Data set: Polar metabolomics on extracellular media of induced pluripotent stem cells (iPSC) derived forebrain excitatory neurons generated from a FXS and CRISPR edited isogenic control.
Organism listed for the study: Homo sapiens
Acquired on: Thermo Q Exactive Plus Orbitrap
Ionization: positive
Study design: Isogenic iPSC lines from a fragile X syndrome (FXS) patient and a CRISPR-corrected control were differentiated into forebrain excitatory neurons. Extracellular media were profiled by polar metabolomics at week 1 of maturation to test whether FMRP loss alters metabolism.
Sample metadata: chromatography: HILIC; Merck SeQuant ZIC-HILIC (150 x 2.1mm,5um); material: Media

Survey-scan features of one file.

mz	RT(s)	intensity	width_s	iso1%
232.154	145	5.9e4	17	-
270.170	145	4.6e4	13	-
344.228	146	3.1e5	9	-
212.164	146	1.6e5	9	-
313.176	146	1.4e5	24	-
327.201	146	1.2e5	10	-
185.201	146	9.7e4	24	-
347.103	146	9.6e4	10	-
567.163	146	8.8e4	19	-
196.119	146	8.8e4	7	-
230.175	146	6.8e4	13	-
188.071	146	6.4e4	7	-
88.113	146	5.3e4	13	-
156.102	146	4.7e4	13	-
275.139	148	5.2e5	6	14
283.175	148	3.4e5	7	-
300.201	148	3.1e5	6	-
297.101	148	2.4e5	7	-
244.059	148	2.2e5	52	-
468.128	148	2.1e5	7	-
315.264	148	1.5e5	7	-
174.149	148	1.4e5	16	-
200.128	148	9.7e4	20	-
212.128	148	9.7e4	27	-
144.138	148	8.1e4	16	-
227.128	148	7.1e4	20	-
453.343	148	6.6e4	7	-
216.159	148	6.2e4	14	-
118.082	148	6.0e4	10	-
353.207	148	6.0e4	147	-
100.040	148	5.7e4	56	-
153.091	148	5.3e4	17	-
149.096	148	4.5e4	10	-
240.159	148	4.4e4	11	-
306.264	149	3.8e5	7	17
265.129	149	3.3e5	9	-
193.134	149	3.2e5	170	-
215.978	149	2.1e5	9	-
222.112	149	2.1e5	9	-
302.196	149	1.7e5	7	-
234.206	149	1.4e5	7	-
208.110	149	1.1e5	14	-
163.123	149	1.0e5	7	-
242.175	149	9.9e4	6	-
256.175	149	9.7e4	6	-
338.145	149	8.9e4	45	-
231.170	149	8.7e4	10	-
171.138	149	7.1e4	13	-
240.170	149	5.1e4	9	-
274.165	149	4.9e4	11	-
298.100	151	5.0e5	7	32
313.096	151	2.2e5	10	-
488.154	151	2.2e5	6	-
314.086	151	1.5e5	7	-
284.197	151	1.3e5	10	-
261.121	151	1.3e5	13	-
261.130	151	1.0e5	7	-
140.107	151	8.9e4	26	-
133.086	151	8.8e4	27	-
228.123	151	8.2e4	23	-
230.067	151	7.0e4	36	-
230.138	151	6.9e4	9	-
154.123	151	6.8e4	16	-
184.170	151	6.5e4	6	-
192.159	151	5.3e4	6	-
208.097	151	5.0e4	13	-
170.081	151	4.4e4	17	-
165.139	151	4.2e4	6	-
158.081	151	4.0e4	7	-
320.135	152	1.4e5	39	-
147.113	152	1.1e5	154	-
211.181	152	1.1e5	39	-
138.091	152	1.0e5	37	-
238.199	152	8.9e4	32	-
137.071	152	7.6e4	22	-
91.095	152	6.1e4	24	-
170.129	152	5.2e4	23	-
224.092	152	5.1e4	17	-
198.149	154	2.7e5	69	-
281.107	154	1.6e5	27	-
201.160	154	8.8e4	85	-
212.083	154	8.4e4	13	-
122.081	154	5.6e4	49	-
177.088	154	4.5e4	11	-
159.157	154	3.9e4	11	-
124.087	155	5.3e5	16	7
216.066	155	1.3e5	45	-
186.124	155	1.2e5	147	-
118.091	155	1.0e5	50	-
212.105	155	8.4e4	14	-
221.115	155	6.6e4	29	-
176.093	155	5.6e4	32	-
183.113	155	4.8e4	14	-
185.092	155	4.0e4	14	-
118.065	156	1.7e5	19	-
265.112	156	1.6e5	26	-
214.099	156	1.4e5	30	-
373.099	156	1.4e5	49	-
152.057	156	1.2e5	53	-
217.104	156	1.1e5	14	-
318.077	156	6.2e4	29	-
96.064	156	6.2e4	72	-
173.071	156	5.6e4	26	-
168.102	156	5.3e4	35	-
234.124	156	4.9e4	10	-
156.981	156	4.8e4	16	-
164.057	156	3.8e4	24	-
100.087	156	3.6e4	13	-
136.022	158	3.0e5	17	-
96.081	158	1.0e5	17	-
144.048	158	7.7e4	14	-
142.123	158	6.3e4	60	-
302.103	158	5.8e4	46	-
176.082	158	5.7e4	42	-
194.104	158	4.1e4	14	-
222.116	159	1.6e5	62	-
100.024	159	1.2e5	42	-
115.089	159	6.5e4	7	-
121.051	159	4.3e4	23	-
102.055	159	3.5e4	14	-
423.182	161	8.2e4	52	-
212.084	161	8.2e4	29	-
183.149	161	6.6e4	147	-
195.113	161	6.5e4	62	-
603.124	161	4.3e4	7	-
215.094	161	3.9e4	7	-
799.196	162	3.2e5	40	40
249.134	162	2.8e5	35	15
633.171	162	2.1e5	53	-
227.175	162	1.3e5	23	-
208.110	162	8.6e4	22	-
209.128	162	6.3e4	50	-
264.157	162	5.9e4	16	-
204.088	164	4.7e5	65	-
127.123	164	4.0e5	126	-
821.177	164	2.9e5	46	42
250.093	164	2.9e5	75	-
178.072	164	2.7e5	91	-
843.159	164	2.7e5	50	-
192.138	164	2.6e5	42	22
280.121	164	2.6e5	59	-
130.086	164	2.0e5	149	-
129.102	164	1.9e5	146	-
145.134	164	1.7e5	149	-
155.118	164	1.5e5	42	-
137.071	164	1.5e5	16	-
400.137	164	1.4e5	19	-
220.083	164	1.3e5	66	-
198.080	164	1.1e5	58	-
170.165	164	1.1e5	36	-
167.118	164	1.0e5	26	-
232.083	164	9.5e4	39	-
118.082	164	9.4e4	20	-
259.190	164	6.5e4	50	-
204.124	164	6.5e4	137	-
128.090	164	6.1e4	71	-
162.112	164	6.0e4	36	-
208.181	164	5.3e4	22	-
153.113	164	4.6e4	26	-
251.054	164	4.3e4	7	-
159.076	164	4.0e4	16	-
182.081	164	3.6e4	19	-
83.061	165	5.5e5	35	-
190.051	165	3.8e5	68	-
222.098	165	3.1e5	65	-
330.060	165	2.5e5	45	-
202.072	165	1.3e5	30	-
154.053	165	1.3e5	40	-
478.079	165	1.1e5	49	-
136.056	165	1.0e5	63	-
174.055	165	9.6e4	17	-
188.128	165	8.6e4	55	-
136.067	165	8.5e4	14	-
237.134	165	7.6e4	50	-
160.062	165	7.5e4	13	-
151.073	165	7.1e4	35	-
114.111	165	5.4e4	12	-
438.057	165	5.2e4	40	-
174.077	165	5.1e4	20	-
146.060	165	4.9e4	16	-
187.144	165	4.7e4	13	-
85.040	165	3.8e4	16	-
400.360	165	3.5e4	9	-
113.071	166	4.4e5	39	-
241.154	166	1.7e5	157	-
634.174	166	6.9e4	47	-
207.124	166	6.0e4	37	-
236.164	166	5.3e4	12	-
158.081	166	3.2e4	10	-
100.112	168	4.0e5	59	-
245.150	168	6.0e4	13	-
192.077	168	4.4e4	27	-
194.067	168	4.2e4	12	-
205.091	168	3.9e4	13	-
124.059	168	3.9e4	9	-
158.154	169	3.4e5	84	-
154.123	169	5.7e4	118	-
228.232	171	1.3e5	146	-
89.060	171	9.2e4	16	-
133.076	171	8.7e4	43	-
207.018	171	7.7e4	133	-
160.097	171	7.1e4	86	-
106.053	171	6.9e4	82	-
213.094	171	6.6e4	73	-
192.124	171	3.3e4	10	-
151.097	172	3.4e5	27	-
268.104	174	1.2e5	49	-
206.114	174	1.2e5	20	-
169.097	174	9.3e4	49	-
214.108	174	5.0e4	17	-
227.103	174	4.8e4	20	-
251.096	174	4.6e4	12	-
169.142	174	4.6e4	20	-
368.425	174	4.2e4	9	-
124.040	174	4.1e4	9	-
194.137	174	3.5e4	13	-
283.123	175	2.0e5	37	-
242.284	175	1.6e5	25	-
143.082	175	1.6e5	150	-
206.094	175	1.3e5	36	-
248.078	175	7.5e4	53	-
147.055	175	6.7e4	81	-
158.060	175	6.2e4	20	-
132.044	175	6.0e4	13	-
123.080	175	5.6e4	37	-
173.079	175	5.1e4	14	-
130.065	175	4.9e4	19	-
184.097	175	4.2e4	7	-
83.061	177	4.5e5	7	-
175.087	177	3.5e5	16	-
100.076	177	2.3e5	49	-
122.097	177	1.3e5	157	-
113.060	177	1.2e5	82	-
844.162	177	9.6e4	45	-
118.083	177	5.7e4	10	-
236.073	177	5.2e4	26	-
187.098	177	4.8e4	26	-
176.035	177	4.2e4	19	-
206.139	178	4.5e5	20	-
184.108	178	4.8e4	72	-
170.129	178	4.4e4	17	-
168.123	178	4.2e4	9	-
296.044	179	8.3e4	20	-
118.090	179	6.6e4	52	-
157.076	179	5.3e4	13	-
298.042	179	4.7e4	10	-
865.141	179	3.2e4	6	-
111.092	181	4.6e5	49	-
107.061	181	3.9e5	141	-
125.107	181	3.0e5	151	-
99.092	181	1.8e5	141	-
444.065	181	1.8e5	58	-
114.128	181	1.6e5	88	-
108.081	181	1.2e5	35	-
157.134	181	1.1e5	141	-
126.078	181	1.0e5	22	-
110.097	181	8.7e4	137	-
136.067	181	7.3e4	16	-
117.074	181	7.0e4	94	-
163.087	181	4.3e4	16	-
182.118	181	4.0e4	9	-
206.025	182	2.9e5	99	-
181.108	182	2.8e5	26	-
158.118	182	1.8e5	141	-
225.111	182	1.3e5	19	-
112.112	182	1.3e5	66	-
400.066	182	8.7e4	13	-
221.017	182	8.0e4	19	-
142.098	182	6.9e4	144	-
207.142	182	4.6e4	14	-
252.048	182	4.5e4	16	-
251.054	182	4.1e4	13	-
182.085	184	2.9e5	39	-
137.082	184	2.3e5	40	-
175.098	184	1.4e5	141	-
134.064	184	1.2e5	19	-
116.053	184	7.4e4	22	-
189.113	184	6.5e4	42	-
135.092	184	6.2e4	76	-
112.040	184	6.0e4	36	-
424.089	184	5.4e4	13	-
82.066	184	4.2e4	22	-
400.080	185	1.6e5	16	-
154.053	185	1.6e5	26	-
182.048	185	1.0e5	43	-
194.067	185	4.7e4	14	-
199.108	185	4.6e4	43	-
118.069	187	7.1e4	32	-
178.133	187	5.0e4	14	-
127.087	188	5.3e5	53	-
171.186	188	1.7e5	29	-
141.102	188	1.2e5	144	-
137.071	188	8.6e4	27	-
165.102	188	6.8e4	151	-
120.066	188	4.7e4	26	-
116.082	188	4.7e4	22	-
161.071	188	4.6e4	35	-
118.123	188	4.1e4	10	-
152.082	190	1.9e5	85	-
172.133	190	1.0e5	65	-
130.098	190	9.1e4	91	-
136.067	190	8.6e4	33	-
185.128	190	7.9e4	62	-
248.114	190	7.5e4	72	-
113.082	190	6.6e4	104	-
196.119	190	6.0e4	12	-
156.981	190	5.7e4	30	-
393.297	190	5.2e4	13	-
206.154	190	5.0e4	49	-
205.091	190	4.5e4	7	-
612.192	190	4.2e4	13	-
109.076	191	3.0e5	143	-
139.123	191	2.2e5	154	-
144.102	191	2.1e5	147	-
178.131	191	1.4e5	29	-
128.107	191	1.2e5	52	-
178.109	191	9.3e4	75	-
192.088	191	9.2e4	73	-
226.012	191	8.6e4	52	-
118.082	191	8.0e4	50	-
183.113	191	7.5e4	79	-
318.120	191	6.2e4	43	-
167.154	191	6.2e4	68	-
197.103	191	5.7e4	14	-
165.139	191	5.4e4	19	-
196.108	191	4.2e4	12	-
202.180	192	2.9e5	149	-
250.107	192	1.1e5	26	-
157.097	192	1.0e5	150	-
161.082	192	5.7e4	53	-
176.118	194	2.0e5	23	-
160.062	194	7.2e4	29	-
206.067	194	7.2e4	85	-
197.129	194	5.5e4	16	-
227.103	194	5.1e4	33	-
109.101	194	5.1e4	26	-
174.077	194	4.7e4	16	-
180.077	194	3.8e4	11	-
124.052	195	4.5e5	9	-
190.107	195	2.7e5	66	-
315.112	195	2.3e5	22	-
776.139	195	1.0e5	14	-
146.060	195	8.8e4	20	-
205.108	195	6.5e4	136	-
182.190	195	5.4e4	48	-
488.154	195	5.2e4	20	-
173.082	195	4.6e4	36	-
132.089	195	4.4e4	16	-
368.425	195	4.2e4	14	-
285.098	195	4.0e4	10	-
80.050	197	4.3e5	14	-
798.120	197	7.3e4	16	-
203.183	197	4.4e4	17	-
119.061	198	2.6e5	14	-
235.119	198	2.2e5	19	-
96.045	198	2.0e5	42	-
173.129	198	5.6e4	49	-
283.165	198	4.9e4	9	-
123.051	200	4.7e5	13	-
123.059	200	3.6e5	14	-
163.098	200	2.6e5	146	-
150.077	200	2.3e5	68	-
123.062	200	2.2e5	13	-
123.068	200	1.9e5	11	-
164.082	200	1.8e5	23	-
259.108	200	1.5e5	24	-
174.112	200	1.1e5	30	-
123.047	200	1.1e5	13	-
153.102	200	9.1e4	133	-
123.012	200	8.9e4	11	-
178.098	200	8.6e4	59	-
173.100	200	8.6e4	23	-
123.081	200	7.9e4	27	-
123.044	200	7.8e4	9	-
91.095	200	7.4e4	20	-
118.123	200	5.7e4	17	-
318.077	200	4.4e4	16	-
114.111	200	3.9e4	26	-
220.108	201	3.0e5	24	-
216.123	201	2.6e5	23	-
123.049	201	2.1e5	13	-
416.373	201	6.4e4	73	-
282.136	201	4.9e4	11	-
240.171	201	4.2e4	16	-
105.074	201	3.8e4	32	-
205.064	202	3.4e5	20	-
97.040	202	1.7e5	23	-
202.144	202	5.9e4	32	-
323.117	202	5.3e4	25	-
248.078	202	4.8e4	17	-
150.091	202	4.3e4	7	-
399.027	204	9.6e4	22	-
118.082	204	8.4e4	12	-
161.082	204	5.2e4	22	-
203.139	204	3.8e4	11	-
122.060	204	3.7e4	12	-
144.982	205	2.3e5	69	-
178.114	205	1.4e5	36	-
148.097	205	1.4e5	26	-
168.090	205	1.1e5	13	-
